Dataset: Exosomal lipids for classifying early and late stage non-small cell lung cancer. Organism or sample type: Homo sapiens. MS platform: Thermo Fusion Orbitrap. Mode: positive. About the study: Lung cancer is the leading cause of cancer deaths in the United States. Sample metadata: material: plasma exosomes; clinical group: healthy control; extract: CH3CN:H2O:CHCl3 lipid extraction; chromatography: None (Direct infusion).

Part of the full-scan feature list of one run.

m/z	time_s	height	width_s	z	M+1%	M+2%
529.462	227	1.6e6	237	1	38	-
820.739	227	1.3e6	48	-	-	-
544.363	227	1.2e6	237	-	-	-
905.836	227	8.7e5	91	-	-	-
794.723	227	7.4e5	124	-	-	-
792.606	227	6.9e5	248	-	-	-
578.514	227	4.3e5	221	1	42	-
473.399	227	3.0e5	226	-	-	-
605.373	227	2.3e5	108	-	-	-
417.218	227	2.1e5	81	-	-	-
560.328	227	1.9e5	242	-	-	-
361.241	227	1.7e5	81	-	-	-
322.212	227	1.5e5	135	-	-	-
738.550	227	1.5e5	113	-	-	-
318.218	227	1.5e5	48	-	-	-
605.370	227	1.5e5	75	-	-	-
629.401	227	1.5e5	135	-	-	-
477.310	227	1.4e5	65	-	-	-
789.620	227	1.3e5	135	-	-	-
580.494	227	1.3e5	86	-	-	-
879.811	227	1.2e5	124	-	-	-
916.833	227	1.2e5	43	-	-	-
627.385	227	1.2e5	27	-	-	-
491.796	227	1.1e5	87	-	-	-
696.577	227	1.1e5	81	-	-	-
954.848	227	1.0e5	65	-	-	-
879.741	232	9.5e5	97	-	-	-
428.254	232	2.4e5	65	-	-	-
294.939	232	1.6e5	188	-	-	-
584.452	232	1.4e5	318	-	-	-
914.817	232	1.3e5	86	-	-	-
431.206	232	1.1e5	54	-	-	-
366.373	232	1.1e5	59	-	-	-
785.653	232	1.0e5	54	-	-	-
504.281	237	1.4e5	194	-	-	-
425.775	237	1.3e5	108	-	-	-
762.661	237	1.2e5	91	-	-	-
310.310	237	1.2e5	32	-	-	-
448.233	237	1.1e5	32	-	-	-
836.616	237	1.1e5	38	-	-	-
526.863	237	1.0e5	27	-	-	-
846.755	243	1.6e6	70	-	-	-
820.739	243	1.3e6	75	-	-	-
879.820	243	7.2e5	151	-	-	-
796.739	243	3.7e5	135	-	-	-
843.727	243	1.7e5	183	-	-	-
236.173	243	1.4e5	161	-	-	-
752.607	243	1.4e5	48	-	-	-
762.592	243	1.3e5	118	-	-	-
608.385	243	1.3e5	43	-	-	-
564.499	243	1.3e5	113	-	-	-
564.447	243	1.3e5	145	-	-	-
1537.233	243	1.3e5	81	-	-	-
1316.207	243	1.3e5	102	-	-	-
329.243	243	1.2e5	301	-	-	-
948.720	243	1.2e5	124	-	-	-
787.669	243	1.2e5	102	-	-	-
708.512	243	1.1e5	43	-	-	-
905.757	248	8.7e5	97	-	-	-
932.726	248	2.0e5	317	-	-	-
702.863	248	1.6e5	108	-	-	-
887.789	248	1.5e5	339	-	-	-
610.329	248	1.5e5	65	-	-	-
1197.623	248	1.4e5	43	-	-	-
537.165	248	1.3e5	129	-	-	-
291.195	248	1.3e5	108	-	-	-
372.105	248	1.1e5	97	-	-	-
517.903	248	1.1e5	70	-	-	-
396.332	248	1.0e5	81	-	-	-
462.289	248	9.8e4	65	-	-	-
583.470	253	1.4e5	215	-	-	-
1048.773	259	9.4e4	38	-	-	-
605.372	280	1.7e5	81	-	-	-
488.872	280	1.6e5	188	-	-	-
624.847	280	1.4e5	97	-	-	-
876.713	280	1.4e5	377	-	-	-
899.710	280	1.1e5	32	-	-	-
895.715	280	1.1e5	22	-	-	-
569.460	286	2.7e5	54	-	-	-
752.607	286	1.0e5	32	-	-	-
310.310	296	1.0e5	48	-	-	-
526.863	302	1.5e5	43	-	-	-
647.574	302	1.2e5	151	-	-	-
794.606	302	1.1e5	65	-	-	-
577.519	302	1.1e5	65	-	-	-
824.682	302	9.6e4	32	-	-	-
372.105	307	9.4e4	38	-	-	-
1315.203	313	1.4e5	70	-	-	-
316.212	318	1.2e7	200	-	-	-
820.739	318	1.2e6	27	-	-	-
428.253	318	1.9e5	161	-	-	-
738.550	318	1.3e5	215	-	-	-
317.324	318	1.2e5	108	-	-	-
222.143	318	9.7e4	48	-	-	-
836.616	318	9.4e4	43	-	-	-
877.805	323	2.4e6	75	-	-	-
417.218	323	2.3e5	65	-	-	-
249.185	323	1.4e5	199	-	-	-
948.721	323	1.2e5	91	-	-	-
316.256	323	1.2e5	129	-	-	-
608.385	323	1.2e5	231	-	-	-
465.218	323	1.0e5	70	-	-	-
909.783	329	2.0e5	91	-	-	-
762.592	329	1.6e5	81	-	-	-
616.463	329	1.5e5	194	-	-	-
687.548	329	1.4e5	178	-	-	-
205.159	329	1.4e5	32	-	-	-
610.184	329	1.2e5	97	-	-	-
459.298	329	1.2e5	172	-	-	-
477.310	329	1.1e5	32	-	-	-
221.117	334	1.5e5	393	-	-	-
712.645	334	1.4e5	377	-	-	-
762.661	350	1.5e5	145	-	-	-
517.903	350	1.4e5	172	-	-	-
1315.203	350	1.4e5	140	-	-	-
469.327	350	1.3e5	161	-	-	-
366.373	350	1.2e5	102	-	-	-
316.212	356	1.3e7	135	-	-	-
872.770	356	4.3e6	328	-	-	-
877.805	356	2.8e6	27	-	-	-
903.820	356	2.4e6	59	-	-	-
764.574	356	2.1e6	124	-	-	-
846.755	356	1.9e6	210	-	-	-
820.739	356	1.6e6	27	-	-	-
750.559	356	1.2e6	312	1	47	-
879.741	356	1.1e6	156	-	-	-
279.232	356	9.9e5	135	1	24	-
905.836	356	9.6e5	81	-	-	-
794.723	356	9.0e5	65	-	-	-
905.757	356	8.4e5	38	-	-	-
879.820	356	7.0e5	65	-	-	-
251.201	356	4.3e5	140	-	-	-
796.739	356	4.2e5	65	-	-	-
779.593	356	4.1e5	118	-	-	-
812.616	356	3.9e5	151	-	-	-
239.149	356	3.8e5	113	-	-	-
393.755	356	3.2e5	135	-	-	-
503.275	356	2.9e5	145	-	-	-
652.419	356	2.8e5	457	-	-	-
417.218	356	2.7e5	135	-	-	-
255.159	356	2.5e5	118	-	-	-
909.788	356	2.3e5	156	1	66	-
420.277	356	2.0e5	334	-	-	-
605.373	356	2.0e5	70	-	-	-
986.926	356	1.9e5	328	-	-	-
180.138	356	1.8e5	199	-	-	-
627.385	356	1.7e5	91	-	-	-
322.212	356	1.7e5	172	-	-	-
516.332	356	1.6e5	242	-	-	-
286.310	356	1.6e5	307	-	-	-
899.801	356	1.6e5	204	-	-	-
318.218	356	1.5e5	151	-	-	-
214.253	356	1.5e5	328	-	-	-
692.625	356	1.5e5	108	-	-	-
916.833	356	1.5e5	161	-	-	-
524.371	356	1.5e5	210	-	-	-
271.282	356	1.4e5	204	-	-	-
300.290	356	1.4e5	210	-	-	-
587.344	356	1.4e5	296	-	-	-
283.190	356	1.4e5	167	-	-	-
568.367	356	1.4e5	86	-	-	-
1537.233	356	1.4e5	339	-	-	-
649.466	356	1.4e5	54	-	-	-
734.570	356	1.3e5	237	-	-	-
361.327	356	1.3e5	296	-	-	-
344.207	356	1.3e5	215	-	-	-
708.512	356	1.3e5	248	-	-	-
279.159	356	1.3e5	226	-	-	-
462.289	356	1.3e5	102	-	-	-
618.379	356	1.2e5	43	-	-	-
785.653	356	1.2e5	65	-	-	-
883.771	361	1.9e5	145	-	-	-
914.817	361	1.5e5	307	-	-	-
787.669	361	1.2e5	178	-	-	-
905.757	372	7.6e5	54	-	-	-
605.373	372	2.0e5	32	-	-	-
278.687	372	1.9e5	129	-	-	-
318.217	372	1.6e5	167	-	-	-
751.518	372	1.4e5	75	-	-	-
1564.251	372	1.4e5	59	-	-	-
669.629	372	1.4e5	312	-	-	-
851.546	372	1.2e5	32	-	-	-
820.739	377	1.4e6	48	-	-	-
765.578	377	1.1e6	129	-	-	-
778.590	377	8.2e5	129	-	-	-
491.796	377	2.1e5	135	-	-	-
899.710	377	1.6e5	129	-	-	-
203.143	377	1.5e5	38	-	-	-
610.328	377	1.5e5	129	-	-	-
446.120	377	1.3e5	102	-	-	-
223.133	377	1.2e5	54	-	-	-
537.535	383	1.1e5	38	-	-	-
687.442	388	1.3e5	81	-	-	-
824.682	388	1.0e5	32	-	-	-
207.174	388	9.5e4	43	-	-	-
577.519	399	9.5e4	27	-	-	-
869.742	399	7.9e4	32	-	-	-
877.805	420	2.8e6	70	-	-	-
879.741	420	1.1e6	32	-	-	-
905.836	420	8.5e5	65	-	-	-
